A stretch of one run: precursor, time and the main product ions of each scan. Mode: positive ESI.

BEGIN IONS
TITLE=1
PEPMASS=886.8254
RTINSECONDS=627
264.269 11
563.502 12
565.519 13
575.500 13
577.513 16
587.500 60
589.518 100
591.535 38
599.503 64
601.517 39
612.610 9
613.518 18
868.849 94
869.759 45
END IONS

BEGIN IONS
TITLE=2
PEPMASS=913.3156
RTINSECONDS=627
607.853 2
608.861 29
609.869 33
610.873 28
611.881 19
612.884 11
613.889 5
616.537 1
894.869 2
895.865 3
896.779 2
913.322 100
END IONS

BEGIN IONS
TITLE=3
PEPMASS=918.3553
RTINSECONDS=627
612.885 28
613.890 100
614.898 29
918.352 81
END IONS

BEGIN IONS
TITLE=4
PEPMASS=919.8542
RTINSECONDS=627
88.113 6
612.881 4
613.892 51
614.896 100
615.899 58
919.851 34
END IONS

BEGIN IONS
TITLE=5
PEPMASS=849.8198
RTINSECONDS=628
548.475 4
549.489 20
550.493 37
551.505 36
552.507 60
575.504 58
576.508 100
577.518 14
578.523 28
603.535 5
604.540 12
832.749 5
END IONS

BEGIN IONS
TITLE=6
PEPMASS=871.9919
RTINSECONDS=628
550.498 16
551.508 31
552.497 20
572.581 13
573.486 29
574.490 15
575.504 100
576.512 43
577.527 18
598.503 14
599.505 90
854.724 13
855.715 12
855.754 26
END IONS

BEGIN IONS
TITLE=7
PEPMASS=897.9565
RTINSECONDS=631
264.272 39
551.502 63
575.499 29
577.517 59
598.597 26
599.506 100
600.498 49
600.604 46
601.522 50
603.546 25
624.498 38
625.517 43
880.745 40
881.734 34
END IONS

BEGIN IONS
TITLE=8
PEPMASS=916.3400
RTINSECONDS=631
610.874 10
611.878 65
612.885 59
613.891 30
614.894 4
916.338 100
END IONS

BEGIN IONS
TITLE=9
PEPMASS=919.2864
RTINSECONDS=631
612.885 8
613.891 70
614.894 100
615.898 12
END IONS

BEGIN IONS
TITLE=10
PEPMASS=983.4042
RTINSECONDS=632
88.113 16
100.113 8
101.110 3
577.514 2
601.519 4
602.520 2
603.542 4
605.533 2
679.560 2
867.761 2
881.739 2
906.677 2
923.725 2
983.399 100
END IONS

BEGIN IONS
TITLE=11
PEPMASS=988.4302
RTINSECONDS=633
88.113 11
905.755 2
906.756 41
930.765 1
988.430 100
END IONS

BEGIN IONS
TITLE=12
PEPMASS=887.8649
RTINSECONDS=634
587.505 29
588.505 46
589.516 100
590.521 60
591.534 45
601.521 60
602.522 55
603.534 22
605.605 11
615.534 11
829.721 10
869.855 13
870.765 24
871.780 11
END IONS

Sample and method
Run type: pooled QC
Data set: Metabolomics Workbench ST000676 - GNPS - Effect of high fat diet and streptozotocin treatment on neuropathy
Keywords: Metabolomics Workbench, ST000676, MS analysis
